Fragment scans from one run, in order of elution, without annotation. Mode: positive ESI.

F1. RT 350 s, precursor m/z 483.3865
483.389 100
117.037 36
283.178 13
409.337 13
284.177 9
199.111 6
133.086 5
99.021 5
77.007 5
270.288 5
409.355 4
466.377 3
427.348 3
87.026 3
214.989 2
143.101 2
134.084 1

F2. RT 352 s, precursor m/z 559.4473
559.447 100
59.063 90
468.330 15
365.142 7
557.672 4

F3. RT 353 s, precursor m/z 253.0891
195.037 100
116.968 65
59.063 42
253.090 9
134.979 6
152.989 3

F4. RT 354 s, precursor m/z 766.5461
766.546 100
184.072 22
577.521 15
625.517 12
749.523 6
577.501 5
756.546 4
758.553 3
708.548 3
749.566 3
731.546 2
708.534 2
756.577 2
185.079 2
494.311 1
339.285 1
752.508 1
752.543 1
581.543 1
293.225 1

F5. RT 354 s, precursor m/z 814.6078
756.551 100
814.602 17
184.073 13

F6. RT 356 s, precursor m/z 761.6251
703.575 100
184.073 30
761.630 13

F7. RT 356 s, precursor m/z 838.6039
780.554 100
838.609 14
184.073 12

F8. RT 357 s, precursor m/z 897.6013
703.576 100
184.073 19
897.605 17

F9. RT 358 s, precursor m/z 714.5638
703.569 100
184.074 36
666.484 33
542.493 24
573.485 5
704.577 3
685.544 3

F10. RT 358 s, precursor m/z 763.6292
705.582 100
184.073 23
704.579 15
763.633 10
185.076 6
186.077 3
666.482 3
733.540 2

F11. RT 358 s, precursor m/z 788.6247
788.625 100
184.074 22
730.539 12
603.535 8
647.500 3
780.546 2
770.618 1
603.584 1
728.569 1

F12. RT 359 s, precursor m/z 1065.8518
703.574 100
725.557 70
1065.853 26
184.073 14
666.486 12
542.497 5
704.598 2

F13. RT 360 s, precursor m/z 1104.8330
725.557 100
703.574 99
1104.836 65
704.578 53
726.558 51
184.073 20
666.484 19
780.552 14
802.536 13
781.566 6
667.500 6
542.492 6
803.543 4
619.455 3
727.573 3
667.471 2
806.577 2

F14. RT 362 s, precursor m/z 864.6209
806.569 100
864.622 16
184.073 10

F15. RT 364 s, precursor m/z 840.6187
782.568 100
840.619 18
184.074 12

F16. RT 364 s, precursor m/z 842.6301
784.575 100
842.621 29
783.569 12
184.074 9

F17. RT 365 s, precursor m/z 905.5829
628.535 100
806.575 28
627.523 13
888.559 12
870.629 11
845.527 9
888.589 7
888.655 7
546.526 5
184.072 4
602.514 4
341.310 4
845.499 3
624.521 3
342.300 2
800.529 2

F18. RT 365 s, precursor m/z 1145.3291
1145.326 100
725.554 33
726.555 16
804.543 13
703.588 10
703.564 9
778.526 7
782.560 6
184.074 6
781.545 6
704.558 5
805.557 5
782.580 3
371.263 3
783.559 3
766.535 3
728.529 3
727.562 3
666.470 3
806.565 2
726.603 2
704.622 2
779.539 2
704.589 2
783.589 2
782.523 2
745.493 2
728.569 2
621.480 1
798.560 1
778.562 1
705.604 1
564.947 1
805.516 1
502.340 1

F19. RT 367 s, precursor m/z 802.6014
744.554 100
743.463 24
619.470 21
184.074 15

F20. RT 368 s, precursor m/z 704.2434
184.073 100
185.076 14
125.000 3
686.563 2

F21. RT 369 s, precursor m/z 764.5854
706.536 100
623.503 45
184.073 40

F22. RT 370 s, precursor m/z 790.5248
732.552 100
369.351 92
184.073 60
404.389 33
731.466 17
607.470 15
649.517 12
782.562 5
752.567 4
781.562 3
731.579 3
386.380 2

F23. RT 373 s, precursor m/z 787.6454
729.588 100
184.073 39
727.570 10
185.077 3
728.480 3
207.995 2
766.531 2

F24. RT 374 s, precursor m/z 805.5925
184.073 100
746.481 15
622.483 11
782.563 8
802.984 5
782.591 4
745.487 3
621.479 3
600.510 3
786.600 2
769.495 2
124.999 2
645.483 2
787.607 2

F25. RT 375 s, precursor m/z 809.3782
184.074 100
185.077 33
186.078 20
806.571 7
806.982 4
794.570 4
125.000 3

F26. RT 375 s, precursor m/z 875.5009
875.502 100
195.036 66
184.072 22
817.589 19
815.550 19
575.510 6
116.968 6
185.079 6
734.472 5
817.652 4
576.506 4
816.584 3
602.525 2
817.611 2

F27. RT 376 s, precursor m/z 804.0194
783.571 100
782.570 78
184.073 69
784.579 42
621.484 9
745.554 6
185.076 6
745.477 4
782.635 2

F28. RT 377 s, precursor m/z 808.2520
184.073 100
185.076 28
186.078 8
125.000 4
805.984 4

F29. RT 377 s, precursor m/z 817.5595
806.566 100
184.073 33
759.573 28
769.477 19
808.579 16
645.482 14
807.571 11
809.576 10
810.586 5
185.075 3

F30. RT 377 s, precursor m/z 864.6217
806.567 100
864.620 12
184.074 11

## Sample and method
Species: Homo sapiens
Sample: method: positive mode QTOF; material: fasted plasma; clinical group: healthy control
Title: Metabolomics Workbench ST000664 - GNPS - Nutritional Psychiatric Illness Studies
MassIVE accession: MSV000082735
